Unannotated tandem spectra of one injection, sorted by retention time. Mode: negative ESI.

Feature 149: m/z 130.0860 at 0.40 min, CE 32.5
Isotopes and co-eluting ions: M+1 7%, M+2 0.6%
130.0860 [999]
88.0387 [11]
65.0129 [9]

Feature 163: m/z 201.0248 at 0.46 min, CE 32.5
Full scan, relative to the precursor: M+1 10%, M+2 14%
59.0123 [999]
201.0248 [209]
157.0346 [84]
159.0137 [35]

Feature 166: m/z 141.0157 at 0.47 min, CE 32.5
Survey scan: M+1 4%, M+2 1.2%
59.0123 [999]

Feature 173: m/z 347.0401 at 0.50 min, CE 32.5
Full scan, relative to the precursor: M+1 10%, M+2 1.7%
78.9574 [999]
96.9680 [437]
347.0407 [302]
135.0298 [194]
211.0012 [102]
63.9482 [43]

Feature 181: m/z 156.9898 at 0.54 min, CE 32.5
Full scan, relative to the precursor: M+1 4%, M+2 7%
59.0123 [999]

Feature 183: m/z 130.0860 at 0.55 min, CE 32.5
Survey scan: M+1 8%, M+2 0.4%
130.0860 [999]
88.0390 [8]

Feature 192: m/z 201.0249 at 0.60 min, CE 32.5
59.0123 [999]
201.0247 [224]
157.0345 [87]
159.0137 [44]

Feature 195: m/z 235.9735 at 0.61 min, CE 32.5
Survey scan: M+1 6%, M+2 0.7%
59.0123 [999]
191.9822 [61]
210.9443 [32]
91.0285 [32]
201.1760 [32]
107.1411 [30]

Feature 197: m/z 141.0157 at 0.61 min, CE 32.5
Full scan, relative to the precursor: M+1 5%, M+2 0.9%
59.0123 [999]

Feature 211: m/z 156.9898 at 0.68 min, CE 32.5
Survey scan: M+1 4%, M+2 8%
59.0123 [999]
130.0398 [34]

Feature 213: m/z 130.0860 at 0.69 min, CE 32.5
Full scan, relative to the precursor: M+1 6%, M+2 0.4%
130.0859 [999]
65.0128 [10]
88.0390 [6]
88.0177 [5]

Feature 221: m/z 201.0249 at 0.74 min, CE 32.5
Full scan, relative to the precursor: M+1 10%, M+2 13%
59.0123 [999]
201.0248 [216]
157.0347 [68]
159.0138 [39]

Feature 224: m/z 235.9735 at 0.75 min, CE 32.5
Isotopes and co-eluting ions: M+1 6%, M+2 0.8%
59.0123 [999]
191.9834 [78]
91.0288 [39]
235.9732 [38]

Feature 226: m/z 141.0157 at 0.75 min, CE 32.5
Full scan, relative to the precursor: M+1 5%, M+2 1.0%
59.0123 [999]

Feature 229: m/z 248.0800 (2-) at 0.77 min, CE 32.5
248.0797 [999]
184.0007 [518]
184.5033 [150]
176.9940 [59]
163.0864 [41]
91.5664 [40]
280.9585 [38]
243.3455 [37]
168.6443 [36]
84.7406 [36]

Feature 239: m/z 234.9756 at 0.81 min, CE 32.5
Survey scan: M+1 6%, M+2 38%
59.0123 [999]
207.9518 [74]

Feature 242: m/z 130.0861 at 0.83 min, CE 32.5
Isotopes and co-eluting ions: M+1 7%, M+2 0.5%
130.0860 [999]
65.0129 [13]

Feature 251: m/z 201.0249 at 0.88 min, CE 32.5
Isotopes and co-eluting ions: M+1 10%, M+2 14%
59.0123 [999]
201.0249 [227]
157.0344 [82]
159.0137 [36]

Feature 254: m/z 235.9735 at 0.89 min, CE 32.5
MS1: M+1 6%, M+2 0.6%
59.0123 [999]
191.9831 [65]
208.9491 [48]

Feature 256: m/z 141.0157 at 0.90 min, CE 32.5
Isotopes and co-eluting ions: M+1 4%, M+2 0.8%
59.0123 [999]

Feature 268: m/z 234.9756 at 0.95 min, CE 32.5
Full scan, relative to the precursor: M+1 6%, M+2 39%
59.0123 [999]
207.9517 [61]

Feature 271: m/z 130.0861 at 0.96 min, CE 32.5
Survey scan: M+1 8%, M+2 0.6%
130.0860 [999]
88.0381 [5]

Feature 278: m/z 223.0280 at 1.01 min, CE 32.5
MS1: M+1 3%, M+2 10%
223.0278 [999]
59.0123 [355]
119.9642 [35]
203.0305 [31]
74.9892 [31]
54.0716 [24]

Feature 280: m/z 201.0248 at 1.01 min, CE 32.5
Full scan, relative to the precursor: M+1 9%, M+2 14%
59.0123 [999]
201.0248 [201]
157.0344 [85]
159.0135 [32]

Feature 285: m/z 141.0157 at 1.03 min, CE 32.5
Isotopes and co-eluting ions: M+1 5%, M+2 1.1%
59.0123 [999]

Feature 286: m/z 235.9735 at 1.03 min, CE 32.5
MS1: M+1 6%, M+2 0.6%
59.0123 [999]
191.9826 [62]
208.9499 [42]

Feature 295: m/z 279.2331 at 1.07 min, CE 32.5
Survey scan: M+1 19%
279.2328 [999]
279.2639 [48]
278.2372 [36]
279.2047 [29]

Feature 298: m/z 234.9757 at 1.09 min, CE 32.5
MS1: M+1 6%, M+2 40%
59.0123 [999]
207.9521 [54]
131.9713 [34]
148.9383 [31]
234.9748 [30]

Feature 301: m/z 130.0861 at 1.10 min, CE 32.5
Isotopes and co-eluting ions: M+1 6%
130.0860 [999]
130.0401 [59]

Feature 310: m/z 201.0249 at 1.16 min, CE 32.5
59.0123 [999]
201.0247 [225]
157.0346 [94]

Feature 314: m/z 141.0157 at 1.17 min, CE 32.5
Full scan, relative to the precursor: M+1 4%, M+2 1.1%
59.0123 [999]

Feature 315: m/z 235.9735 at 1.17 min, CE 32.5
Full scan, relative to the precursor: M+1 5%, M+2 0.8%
59.0123 [999]
191.9826 [59]
208.9496 [44]
60.0156 [32]

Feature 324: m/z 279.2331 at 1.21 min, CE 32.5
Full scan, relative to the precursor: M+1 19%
279.2326 [999]
202.8362 [26]

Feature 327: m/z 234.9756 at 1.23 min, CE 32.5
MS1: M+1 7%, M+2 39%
59.0123 [999]
207.9517 [49]

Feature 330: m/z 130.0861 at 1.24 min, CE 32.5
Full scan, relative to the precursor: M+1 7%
130.0860 [999]
88.0387 [9]
101.0912 [6]
97.8760 [6]
99.9573 [6]
69.0492 [6]

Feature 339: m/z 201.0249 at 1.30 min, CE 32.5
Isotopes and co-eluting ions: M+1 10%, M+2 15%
59.0123 [999]
201.0247 [215]
157.0348 [91]
159.0144 [32]

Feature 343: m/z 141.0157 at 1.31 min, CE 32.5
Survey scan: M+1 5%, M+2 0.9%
59.0123 [999]

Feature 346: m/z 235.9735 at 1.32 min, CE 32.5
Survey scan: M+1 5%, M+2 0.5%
59.0123 [999]
191.9828 [71]

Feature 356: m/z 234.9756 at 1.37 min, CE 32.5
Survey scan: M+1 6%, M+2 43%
59.0123 [999]
207.9519 [63]
234.9754 [31]

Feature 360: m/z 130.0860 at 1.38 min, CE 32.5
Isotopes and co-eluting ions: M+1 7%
130.0860 [999]
62.0508 [6]
61.9875 [6]

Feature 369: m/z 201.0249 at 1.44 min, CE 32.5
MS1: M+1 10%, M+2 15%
59.0123 [999]
201.0247 [219]
157.0345 [84]
159.0141 [31]

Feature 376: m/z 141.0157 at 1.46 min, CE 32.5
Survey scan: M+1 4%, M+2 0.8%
59.0122 [999]

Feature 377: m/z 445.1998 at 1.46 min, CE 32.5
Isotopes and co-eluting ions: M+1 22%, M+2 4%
59.0123 [999]
355.1676 [246]
385.1782 [76]

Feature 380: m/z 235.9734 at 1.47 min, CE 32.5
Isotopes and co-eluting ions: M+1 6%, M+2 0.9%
59.0123 [999]
191.9837 [53]
208.9487 [45]
235.9737 [31]

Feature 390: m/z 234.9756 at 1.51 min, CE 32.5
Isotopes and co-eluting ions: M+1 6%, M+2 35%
59.0122 [999]
207.9518 [72]

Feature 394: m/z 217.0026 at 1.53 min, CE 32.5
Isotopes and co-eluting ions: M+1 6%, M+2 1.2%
59.0123 [999]
174.9916 [408]
217.0021 [215]
69.9632 [33]

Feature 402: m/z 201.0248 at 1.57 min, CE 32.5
59.0122 [999]
201.0246 [241]
157.0345 [94]
159.0141 [32]

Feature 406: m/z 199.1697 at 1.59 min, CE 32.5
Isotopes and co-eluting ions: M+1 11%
199.1696 [999]
156.8934 [5]

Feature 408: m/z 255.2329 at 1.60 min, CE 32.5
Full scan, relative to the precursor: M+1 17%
255.2328 [999]
91.5664 [10]

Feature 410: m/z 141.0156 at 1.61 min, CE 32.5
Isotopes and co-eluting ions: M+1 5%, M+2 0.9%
59.0123 [999]

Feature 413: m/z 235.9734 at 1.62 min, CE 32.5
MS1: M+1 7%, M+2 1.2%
59.0123 [999]
191.9827 [82]
208.9497 [37]
60.0155 [30]

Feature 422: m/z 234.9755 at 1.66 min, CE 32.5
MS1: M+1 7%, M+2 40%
59.0123 [999]
207.9523 [60]

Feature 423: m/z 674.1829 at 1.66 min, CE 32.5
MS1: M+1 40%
602.1628 [999]
511.1581 [653]
570.1744 [285]
127.4856 [157]

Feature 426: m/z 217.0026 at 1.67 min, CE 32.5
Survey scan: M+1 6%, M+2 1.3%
59.0123 [999]
174.9914 [377]
217.0022 [225]
104.0369 [39]
69.9632 [34]

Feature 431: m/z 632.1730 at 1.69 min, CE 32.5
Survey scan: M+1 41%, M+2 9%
602.1624 [999]
570.1727 [382]
511.1594 [244]
65.9996 [163]
148.0548 [155]
245.7672 [152]
136.1741 [150]
356.2128 [150]
67.9355 [136]
95.0046 [130]

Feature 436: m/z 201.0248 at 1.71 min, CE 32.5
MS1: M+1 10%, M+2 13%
59.0123 [999]
201.0249 [204]
157.0343 [86]
159.0140 [36]

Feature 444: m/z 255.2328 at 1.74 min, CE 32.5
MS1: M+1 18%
255.2328 [999]
147.9275 [6]

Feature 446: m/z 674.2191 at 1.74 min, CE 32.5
602.1625 [999]
511.1595 [495]
570.1715 [380]
526.1818 [151]
525.1741 [60]
66.9086 [50]
218.7536 [42]
498.1558 [40]
350.8090 [40]
157.0777 [40]

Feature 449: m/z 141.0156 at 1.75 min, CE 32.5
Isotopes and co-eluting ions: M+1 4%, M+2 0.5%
59.0123 [999]

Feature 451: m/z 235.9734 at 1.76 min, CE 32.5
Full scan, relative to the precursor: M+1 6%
59.0123 [999]
191.9830 [73]

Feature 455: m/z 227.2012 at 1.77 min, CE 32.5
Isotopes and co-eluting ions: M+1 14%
227.2012 [999]
227.1660 [56]
227.2240 [36]
227.1287 [35]

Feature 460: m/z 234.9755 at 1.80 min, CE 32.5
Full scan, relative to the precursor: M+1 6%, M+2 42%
59.0123 [999]
207.9511 [53]

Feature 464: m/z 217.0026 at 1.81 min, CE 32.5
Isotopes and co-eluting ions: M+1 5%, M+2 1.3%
59.0123 [999]
174.9912 [400]
217.0024 [340]
91.5691 [51]
91.5641 [46]
78.2672 [44]
89.1910 [44]
111.2670 [36]
52.3312 [35]

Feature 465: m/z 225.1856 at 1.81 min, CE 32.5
225.1855 [999]
182.1174 [143]
91.5660 [20]
116.5010 [16]
181.5347 [15]
174.4320 [14]
61.6781 [14]
118.6738 [14]
188.7166 [13]
50.1883 [12]

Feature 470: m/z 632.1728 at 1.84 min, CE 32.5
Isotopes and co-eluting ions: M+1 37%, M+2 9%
602.1616 [999]
511.1597 [412]
570.1747 [336]
526.1809 [196]
417.3785 [155]
274.3383 [123]
224.9328 [122]

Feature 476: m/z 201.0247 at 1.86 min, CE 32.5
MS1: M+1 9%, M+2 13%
59.0123 [999]
201.0247 [198]
157.0345 [79]

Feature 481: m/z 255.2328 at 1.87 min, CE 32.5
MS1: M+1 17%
255.2328 [999]
158.1643 [5]

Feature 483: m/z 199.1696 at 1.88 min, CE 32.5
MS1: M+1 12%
199.1696 [999]
51.9902 [25]
53.0556 [23]

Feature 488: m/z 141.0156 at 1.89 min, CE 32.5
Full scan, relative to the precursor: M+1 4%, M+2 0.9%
59.0123 [999]

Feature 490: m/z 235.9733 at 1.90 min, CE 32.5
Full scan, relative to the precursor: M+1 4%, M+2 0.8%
59.0122 [999]
191.9828 [66]
208.9497 [31]

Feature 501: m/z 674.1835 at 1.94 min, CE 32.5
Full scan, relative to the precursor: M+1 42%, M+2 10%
602.1620 [999]
511.1588 [487]
570.1768 [243]
526.1819 [137]
342.4024 [101]
241.2016 [85]
208.0889 [82]

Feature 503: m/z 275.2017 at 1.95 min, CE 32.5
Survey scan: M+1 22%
275.2018 [999]
59.0123 [161]
273.6455 [136]
91.5664 [125]
224.8499 [114]
208.2934 [114]
54.2019 [95]

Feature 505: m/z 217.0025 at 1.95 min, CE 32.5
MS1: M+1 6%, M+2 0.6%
59.0123 [999]
174.9916 [460]
217.0027 [299]
62.0226 [39]
60.0511 [36]
73.9662 [35]
83.9612 [31]

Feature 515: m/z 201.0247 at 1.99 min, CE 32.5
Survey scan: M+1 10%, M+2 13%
59.0123 [999]
201.0246 [211]
157.0343 [89]
159.0135 [35]

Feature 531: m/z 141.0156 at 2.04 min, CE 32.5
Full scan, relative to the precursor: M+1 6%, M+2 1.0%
59.0122 [999]

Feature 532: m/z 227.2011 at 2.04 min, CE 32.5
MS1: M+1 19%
227.2011 [999]
137.1469 [28]
168.8345 [25]
107.8961 [24]
85.9301 [24]
209.2642 [23]

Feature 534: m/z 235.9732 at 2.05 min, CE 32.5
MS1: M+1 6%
59.0122 [999]
191.9834 [66]
235.9729 [41]

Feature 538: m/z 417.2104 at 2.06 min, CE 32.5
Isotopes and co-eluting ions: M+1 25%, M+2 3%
417.2104 [999]
59.0124 [199]
289.0548 [133]
179.9831 [35]
140.9814 [30]
152.0476 [30]

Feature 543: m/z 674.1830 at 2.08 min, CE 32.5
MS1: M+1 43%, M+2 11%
602.1632 [999]
511.1595 [366]
570.1759 [328]
526.1753 [149]
139.8602 [137]
394.3807 [127]
374.4290 [127]
444.4660 [126]
246.2024 [122]
105.0478 [96]

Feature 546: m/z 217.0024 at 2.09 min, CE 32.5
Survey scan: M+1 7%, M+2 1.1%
59.0123 [999]
174.9915 [375]
217.0029 [237]
119.8619 [38]
112.1439 [35]
96.8646 [30]

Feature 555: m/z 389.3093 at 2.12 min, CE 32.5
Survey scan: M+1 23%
59.0122 [999]
83.4672 [33]
178.3896 [30]

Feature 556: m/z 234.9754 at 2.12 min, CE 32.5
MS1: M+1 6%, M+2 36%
59.0123 [999]
207.9516 [72]
131.1717 [36]

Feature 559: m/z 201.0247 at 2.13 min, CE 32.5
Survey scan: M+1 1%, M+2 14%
59.0122 [999]
201.0246 [214]
157.0347 [94]
159.0139 [33]

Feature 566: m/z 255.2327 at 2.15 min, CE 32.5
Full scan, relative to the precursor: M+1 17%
255.2327 [999]
196.2125 [6]

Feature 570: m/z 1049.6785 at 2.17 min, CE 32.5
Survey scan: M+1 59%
255.2327 [999]
480.3094 [712]
224.0685 [99]

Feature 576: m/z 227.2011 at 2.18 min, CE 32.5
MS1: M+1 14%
227.2012 [999]
81.0443 [10]
139.9834 [10]

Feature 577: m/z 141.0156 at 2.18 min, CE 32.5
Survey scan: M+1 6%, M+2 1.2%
59.0123 [999]

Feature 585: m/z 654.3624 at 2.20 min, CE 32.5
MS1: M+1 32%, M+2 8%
283.2645 [999]
152.9948 [550]
419.2585 [273]
115.0386 [239]
78.9575 [179]
437.2694 [147]
376.4104 [76]
119.1441 [70]

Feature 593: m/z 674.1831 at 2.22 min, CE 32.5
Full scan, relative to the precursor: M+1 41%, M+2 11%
602.1603 [999]
570.1713 [398]
511.1583 [351]
408.2747 [220]
526.1832 [215]
657.5955 [191]
91.8934 [175]

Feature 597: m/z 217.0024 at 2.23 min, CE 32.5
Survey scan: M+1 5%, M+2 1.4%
59.0122 [999]
174.9915 [420]
217.0025 [227]
99.0260 [42]
105.0326 [37]

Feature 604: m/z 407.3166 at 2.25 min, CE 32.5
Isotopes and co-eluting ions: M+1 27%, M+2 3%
139.0387 [999]
95.0486 [89]

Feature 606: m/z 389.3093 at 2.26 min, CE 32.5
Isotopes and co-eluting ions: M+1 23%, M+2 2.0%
59.0122 [999]

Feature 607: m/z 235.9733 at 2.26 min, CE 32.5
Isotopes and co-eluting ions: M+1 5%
59.0123 [999]
191.9829 [62]
132.0469 [57]
208.9497 [42]
79.9380 [42]
177.1510 [31]

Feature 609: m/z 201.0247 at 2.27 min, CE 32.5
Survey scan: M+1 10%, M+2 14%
59.0122 [999]
201.0245 [234]
157.0347 [96]
159.0137 [36]
87.0071 [34]

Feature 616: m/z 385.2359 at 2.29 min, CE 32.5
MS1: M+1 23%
303.2332 [999]
59.0121 [304]
327.3401 [115]
344.8255 [104]

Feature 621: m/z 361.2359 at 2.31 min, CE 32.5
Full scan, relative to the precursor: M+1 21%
279.2329 [999]
59.0123 [166]
361.2368 [40]

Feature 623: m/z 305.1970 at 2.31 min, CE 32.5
219.0874 [999]
305.1977 [967]
289.1667 [412]
59.0122 [178]
141.0154 [107]

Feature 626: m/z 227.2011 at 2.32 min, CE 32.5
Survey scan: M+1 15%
227.2012 [999]
83.0492 [23]
100.9959 [22]
51.0788 [15]

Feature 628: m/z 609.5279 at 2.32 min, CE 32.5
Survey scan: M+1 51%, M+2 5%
279.2328 [999]
538.7075 [33]

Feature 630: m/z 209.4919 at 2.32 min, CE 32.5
91.5675 [999]
153.3708 [747]
96.0463 [687]
100.1000 [684]
165.0102 [679]
55.4764 [639]
77.4499 [612]
68.2713 [586]
60.3022 [559]

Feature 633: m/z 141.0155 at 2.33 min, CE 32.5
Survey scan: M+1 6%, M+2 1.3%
59.0122 [999]

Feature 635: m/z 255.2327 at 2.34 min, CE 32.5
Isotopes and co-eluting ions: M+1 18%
255.2327 [999]
255.2871 [7]

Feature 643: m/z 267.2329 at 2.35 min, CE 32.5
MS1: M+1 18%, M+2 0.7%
267.2328 [999]
264.8065 [9]

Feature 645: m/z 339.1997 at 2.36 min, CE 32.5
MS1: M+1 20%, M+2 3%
339.1999 [999]
183.0114 [85]
215.9767 [13]

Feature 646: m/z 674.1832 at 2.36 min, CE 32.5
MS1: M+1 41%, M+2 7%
602.1649 [999]
511.1588 [631]
570.1730 [333]
526.1799 [284]
429.6568 [204]

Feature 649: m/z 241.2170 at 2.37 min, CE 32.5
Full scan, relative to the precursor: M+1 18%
241.2170 [999]
225.0255 [44]
91.5673 [37]
159.5428 [25]
163.4457 [21]
93.6459 [21]
214.5205 [20]
56.6896 [20]
108.6519 [20]
74.3503 [18]

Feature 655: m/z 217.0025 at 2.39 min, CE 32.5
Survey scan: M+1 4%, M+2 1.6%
59.0122 [999]
174.9911 [389]
217.0027 [340]
63.0466 [47]
84.9537 [43]
68.9470 [42]

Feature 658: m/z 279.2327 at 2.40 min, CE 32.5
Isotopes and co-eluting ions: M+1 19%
279.2328 [999]
59.0122 [6]

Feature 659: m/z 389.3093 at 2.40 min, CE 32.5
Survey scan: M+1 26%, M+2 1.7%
59.0122 [999]

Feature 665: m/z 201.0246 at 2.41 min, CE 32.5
59.0122 [999]
201.0246 [204]
157.0344 [94]
87.0071 [61]
159.0140 [35]

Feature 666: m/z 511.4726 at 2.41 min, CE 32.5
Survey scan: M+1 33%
255.2327 [999]

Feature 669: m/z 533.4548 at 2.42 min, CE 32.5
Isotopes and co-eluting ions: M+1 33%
255.2327 [999]
533.4557 [106]

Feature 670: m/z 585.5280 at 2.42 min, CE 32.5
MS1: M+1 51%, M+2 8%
255.2327 [999]

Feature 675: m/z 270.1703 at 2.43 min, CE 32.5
244.1155 [999]
178.9351 [824]
50.0782 [711]
83.0909 [679]
65.9235 [593]

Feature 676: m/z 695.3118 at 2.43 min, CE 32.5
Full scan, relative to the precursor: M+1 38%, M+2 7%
59.0122 [999]
695.3119 [110]
78.9575 [35]

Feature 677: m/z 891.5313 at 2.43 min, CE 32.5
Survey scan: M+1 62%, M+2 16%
255.2327 [999]
891.5321 [36]

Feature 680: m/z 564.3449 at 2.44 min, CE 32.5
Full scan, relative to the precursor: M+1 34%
564.3425 [999]
460.3786 [421]
496.5700 [378]
491.8784 [360]
464.9740 [347]
78.9179 [331]
181.9046 [322]
128.9499 [315]

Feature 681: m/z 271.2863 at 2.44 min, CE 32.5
271.2866 [999]
207.9698 [39]
72.9151 [32]

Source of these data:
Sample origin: Homo sapiens
Mass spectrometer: Thermo Q Exactive Orbitrap
Preparation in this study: 10 uL whole blood extracted with 90 uL cold methanol, vortexed, centrifuged. Reversed-phase C18 (Kinetex), Q Exactive Orbitrap, positive and negative modes, full MS 125-1500 m/z, top 10 data-dependent MS2.
Study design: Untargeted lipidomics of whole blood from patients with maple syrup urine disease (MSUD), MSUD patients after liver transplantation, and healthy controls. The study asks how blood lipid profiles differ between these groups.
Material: whole blood
Clinical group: maple syrup urine disease
Method: reversed-phase C18, negative mode
Extract: methanol
Project: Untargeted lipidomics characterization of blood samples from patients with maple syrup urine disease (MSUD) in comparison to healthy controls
